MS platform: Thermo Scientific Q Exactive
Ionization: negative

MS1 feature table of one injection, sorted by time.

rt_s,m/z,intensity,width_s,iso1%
693,72.993,1.3e5,35,-
693,232.013,8.0e4,13,-
693,219.046,7.1e4,24,-
693,222.943,6.1e4,26,-
693,92.024,6.0e4,7,-
693,87.020,5.9e4,20,-
693,297.153,5.8e4,18,-
694,76.039,4.1e5,11,-
694,118.000,4.0e5,15,-
694,564.233,3.7e5,28,-
694,311.169,1.2e5,31,-
694,90.028,1.0e5,32,-
694,115.007,9.6e4,247,-
694,326.097,9.0e4,28,-
694,365.147,9.0e4,26,-
694,392.138,8.9e4,18,-
694,130.041,8.1e4,7,-
694,185.039,7.5e4,10,-
694,185.112,7.2e4,13,-
694,234.981,7.0e4,41,-
694,380.146,6.8e4,27,-
694,303.012,5.3e4,10,-
694,269.086,4.8e4,8,-
694,378.379,4.5e4,31,-
695,118.082,3.9e5,8,-
695,223.057,2.6e5,25,-
695,174.037,2.0e5,29,-
695,221.157,1.7e5,15,-
695,184.152,1.7e5,18,-
695,86.051,1.6e5,19,-
695,334.128,9.9e4,26,-
695,248.197,7.5e4,34,-
695,543.192,6.7e4,11,-
695,89.070,6.4e4,20,-
695,353.150,5.9e4,7,-
695,223.156,5.7e4,15,-
695,255.090,5.2e4,15,-
695,275.108,5.1e4,15,-
695,187.041,5.0e4,10,-
695,222.057,4.7e4,10,-
697,156.027,4.1e5,34,-
697,119.035,2.5e5,20,-
697,357.109,2.4e5,19,-
697,89.015,1.4e5,19,-
697,156.067,1.1e5,21,-
697,376.142,9.5e4,13,-
697,249.069,9.1e4,21,-
697,189.077,4.6e4,8,-
698,123.005,2.9e5,13,-
698,166.997,2.4e5,13,-
698,433.160,1.8e5,17,-
698,380.153,1.4e5,24,-
698,343.065,9.7e4,17,-
698,230.078,9.1e4,15,-
698,165.041,7.4e4,4,-
698,266.076,6.0e4,10,-
698,134.036,5.8e4,56,-
698,328.104,5.7e4,10,-
698,138.056,5.6e4,21,-
698,308.129,5.1e4,18,-
700,153.059,3.3e5,18,-
700,102.046,3.3e5,22,-
700,110.045,3.2e5,14,-
700,179.038,3.1e5,7,-
700,316.171,3.1e5,19,-
700,453.163,2.6e5,22,-
700,365.140,2.5e5,18,-
700,148.044,2.4e5,8,-
700,371.391,2.1e5,11,-
700,125.053,1.9e5,22,-
700,113.024,1.8e5,26,-
700,221.159,1.6e5,27,-
700,228.082,1.3e5,15,-
700,107.042,1.1e5,18,-
700,93.039,8.4e4,13,-
700,195.051,8.3e4,28,-
700,283.053,5.9e4,17,-
700,71.032,4.9e4,6,-
701,115.076,4.2e5,17,-
701,393.142,3.7e5,31,-
701,309.132,3.7e5,19,-
701,369.153,3.6e5,17,-
701,135.048,3.6e5,24,-
701,112.052,2.9e5,11,-
701,243.091,2.6e5,19,-
701,378.908,2.6e5,22,-
701,205.051,2.5e5,31,-
701,88.040,2.1e5,13,-
701,71.013,2.1e5,24,-
701,201.071,1.9e5,28,-
701,99.027,1.7e5,19,-
701,219.010,1.6e5,28,-
701,151.059,1.4e5,15,-
701,278.118,1.3e5,19,-
701,116.025,1.0e5,11,-
701,247.076,6.4e4,13,-
701,147.048,6.2e4,10,-
701,557.244,6.2e4,6,-
701,350.155,6.1e4,25,-
701,287.090,5.4e4,36,-
